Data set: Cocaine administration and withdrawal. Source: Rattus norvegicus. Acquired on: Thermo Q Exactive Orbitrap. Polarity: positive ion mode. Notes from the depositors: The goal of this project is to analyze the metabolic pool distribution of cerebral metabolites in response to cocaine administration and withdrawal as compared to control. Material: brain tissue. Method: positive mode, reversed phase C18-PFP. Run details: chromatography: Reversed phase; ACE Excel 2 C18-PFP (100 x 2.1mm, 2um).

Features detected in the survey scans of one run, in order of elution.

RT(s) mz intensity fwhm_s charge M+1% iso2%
171 488.3 4.1e4 2 - - -
171 334.2 4.0e4 2 - - -
171 852.2 3.6e4 3 - - -
171 475.2 3.5e4 4 - - -
171 828.3 3.1e4 2 - - -
172 508.2 1.1e5 2 - - -
172 830.0 1.0e5 2 - - -
172 399.2 6.1e4 2 - - -
172 770.2 4.5e4 2 1 59 -
172 271.2 4.2e4 3 - - -
172 774.9 3.8e4 3 - - -
172 630.4 3.5e4 3 - - -
172 538.0 3.2e4 6 - - -
172 981.8 3.2e4 7 - - -
172 636.8 3.0e4 6 - - -
172 860.6 1.2e5 4 1 28 -
172 475.9 4.9e4 2 - - -
172 890.3 4.2e4 4 - - -
172 359.2 3.5e4 3 - - -
172 521.2 3.3e4 6 - - -
172 484.8 3.2e4 2 - - -
172 934.8 3.0e4 3 - - -
172 718.1 2.8e4 3 - - -
173 570.6 1.0e5 3 - - -
173 651.5 9.4e4 5 - - -
173 729.1 5.3e4 2 - - -
173 694.4 3.3e4 15 - - -
173 518.9 6.4e4 2 - - -
173 888.2 6.1e4 4 1 62 -
173 605.7 5.6e4 5 1 44 -
173 777.3 4.5e4 1 1 36 -
173 500.6 4.4e4 2 - - -
173 761.0 3.7e4 2 - - -
173 608.1 3.6e4 2 - - -
173 519.7 3.6e4 3 - - -
173 887.7 3.2e4 3 - - -
173 522.5 3.0e4 3 - - -
173 837.7 2.9e4 7 - - -
173 802.5 2.7e4 2 1 53 -
173 721.0 2.7e4 4 - - -
173 598.2 2.7e4 3 - - -
173 94.3 2.6e4 13 - - -
173 669.8 1.0e5 3 1 41 -
173 314.2 7.0e4 2 - - -
173 698.6 4.8e4 3 1 71 -
173 456.7 3.0e4 3 - - -
174 445.1 9.7e4 2 1 28 -
174 817.5 8.2e4 1 - - -
174 821.2 7.1e4 4 - - -
174 695.3 5.5e4 4 - - -
174 529.2 4.1e4 4 - - -
174 616.7 4.0e4 3 - - -
174 972.4 1.3e5 2 - - -
174 679.5 1.2e5 2 1 49 -
174 821.6 1.2e5 2 - - -
174 468.5 9.8e4 2 1 28 -
174 667.5 8.9e4 3 1 44 -
174 681.8 4.2e4 4 - - -
174 645.9 3.6e4 4 - - -
174 992.1 3.5e4 2 - - -
174 930.9 3.3e4 3 - - -
174 627.8 3.1e4 1 - - -
174 730.2 2.8e4 3 - - -
175 596.6 6.4e4 3 - - -
175 735.0 5.5e4 4 - - -
175 700.4 5.2e4 3 - - -
175 829.2 4.3e4 6 - - -
175 808.9 4.3e4 3 - - -
175 867.3 4.3e4 3 - - -
175 698.0 3.9e4 3 - - -
175 662.6 3.7e4 4 - - -
175 630.9 3.7e4 2 - - -
175 827.9 3.6e4 2 - - -
175 712.6 3.4e4 2 1 70 -
175 849.7 2.9e4 2 - - -
175 571.7 2.8e4 4 - - -
175 685.6 2.7e4 3 - - -
175 832.2 1.2e5 2 - - -
175 617.3 1.1e5 3 - - -
175 687.3 9.9e4 3 1 58 -
175 665.4 8.7e4 2 - - -
175 694.0 7.8e4 3 - - -
175 727.0 7.2e4 5 - - -
175 824.1 5.9e4 6 1 82 -
175 691.6 5.0e4 1 - - -
175 980.2 3.8e4 5 - - -
175 857.6 3.0e4 5 - - -
175 870.6 2.9e4 4 - - -
175 820.5 1.3e5 4 - - -
175 540.9 1.1e5 4 1 31 -
175 892.0 1.1e5 2 - - -
175 755.8 8.9e4 2 - - -
175 831.3 8.8e4 4 - - -
175 973.9 6.1e4 4 - - -
175 680.2 5.1e4 9 1 61 -
175 918.5 4.4e4 6 - - -
175 807.9 4.4e4 3 - - -
175 827.4 4.4e4 2 - - -
175 82.9 4.0e4 23 - - -
175 858.9 3.9e4 3 - - -
175 664.1 3.8e4 5 - - -
175 834.2 3.7e4 5 - - -
175 529.5 3.7e4 4 1 31 -
175 633.8 3.4e4 2 - - -
175 874.2 3.3e4 3 - - -
175 373.2 3.2e4 4 - - -
175 983.6 2.7e4 5 - - -
176 600.3 8.3e4 2 - - -
176 893.3 4.7e4 2 - - -
176 275.6 4.2e4 3 - - -
176 978.3 4.1e4 3 - - -
176 657.1 4.0e4 2 - - -
176 903.5 3.7e4 3 - - -
176 412.8 3.5e4 2 - - -
176 980.8 3.5e4 2 - - -
176 884.8 3.4e4 4 - - -
176 996.3 2.8e4 6 - - -
176 613.6 1.0e5 4 - - -
176 997.4 9.3e4 3 - - -
176 937.3 7.0e4 2 - - -
176 621.1 6.8e4 2 - - -
176 936.4 6.1e4 2 - - -
176 810.2 5.1e4 2 - - -
176 807.3 4.7e4 8 - - -
176 954.4 4.7e4 2 - - -
176 413.8 4.5e4 2 - - -
176 775.7 4.4e4 3 - - -
176 277.3 4.0e4 2 - - -
176 977.3 3.8e4 6 - - -
176 882.2 3.7e4 5 - - -
176 274.9 3.1e4 2 - - -
176 719.1 3.1e4 10 - - -
176 908.1 2.7e4 4 - - -
176 921.0 2.7e4 5 - - -
176 300.0 2.7e4 3 - - -
177 798.3 1.0e5 2 - - -
177 752.7 1.0e5 2 - - -
177 864.1 5.6e4 2 1 50 -
177 621.5 5.5e4 4 - - -
177 736.6 5.0e4 4 - - -
177 411.8 4.1e4 2 - - -
177 951.8 3.8e4 4 - - -
177 962.4 3.6e4 3 1 44 -
177 772.4 3.3e4 2 - - -
177 993.5 3.2e4 2 1 67 -
177 707.1 3.1e4 3 - - -
177 897.8 2.9e4 4 - - -
177 751.3 1.0e5 1 - - -
177 705.5 8.5e4 3 - - -
177 898.6 7.1e4 2 - - -
177 935.3 6.2e4 4 - - -
177 923.0 6.0e4 3 - - -
177 883.2 5.2e4 3 - - -
177 783.9 5.0e4 3 - - -
177 949.2 4.9e4 2 - - -
177 865.9 4.8e4 2 - - -
177 586.9 4.7e4 4 - - -
177 969.0 4.0e4 4 - - -
177 847.6 3.4e4 4 - - -
177 947.1 3.4e4 2 - - -
177 768.7 3.0e4 4 - - -
177 990.4 2.9e4 5 - - -
177 918.0 1.2e5 3 1 28 25
177 703.7 1.2e5 3 1 48 -
177 713.1 8.6e4 2 - - -
177 924.4 7.5e4 4 1 66 -
177 863.6 6.6e4 2 1 46 -
177 212.9 6.5e4 4 - - -
177 715.6 5.9e4 3 - - -
177 741.0 5.7e4 6 - - -
177 588.1 5.6e4 5 - - -
177 748.5 4.9e4 4 - - -
177 955.5 4.8e4 3 1 67 -
177 714.7 4.6e4 3 - - -
177 784.7 4.6e4 4 - - -
177 845.8 4.3e4 3 1 45 -
177 739.0 4.3e4 3 - - -
177 614.3 4.3e4 3 - - -
177 844.8 4.2e4 4 - - -
177 745.6 3.9e4 5 - - -
177 938.2 3.9e4 4 1 86 -
177 866.5 3.8e4 8 - - -
177 690.7 3.8e4 3 - - -
177 712.2 3.7e4 4 - - -
177 804.9 3.5e4 5 - - -
177 857.2 3.4e4 4 - - -
177 934.4 3.3e4 5 - - -
177 922.1 3.2e4 4 - - -
177 957.0 2.9e4 4 - - -
177 960.2 2.8e4 2 - - -
177 618.8 2.6e4 3 - - -
178 142.2 1.0e5 2 - - -
178 817.1 8.6e4 4 - - -
178 647.1 8.2e4 2 - - -
178 663.4 7.5e4 2 - - -
178 605.4 6.4e4 2 - - -
178 843.4 6.3e4 4 - - -
178 723.3 6.1e4 4 - - -
178 671.6 5.6e4 2 - - -
178 862.9 4.8e4 3 - - -
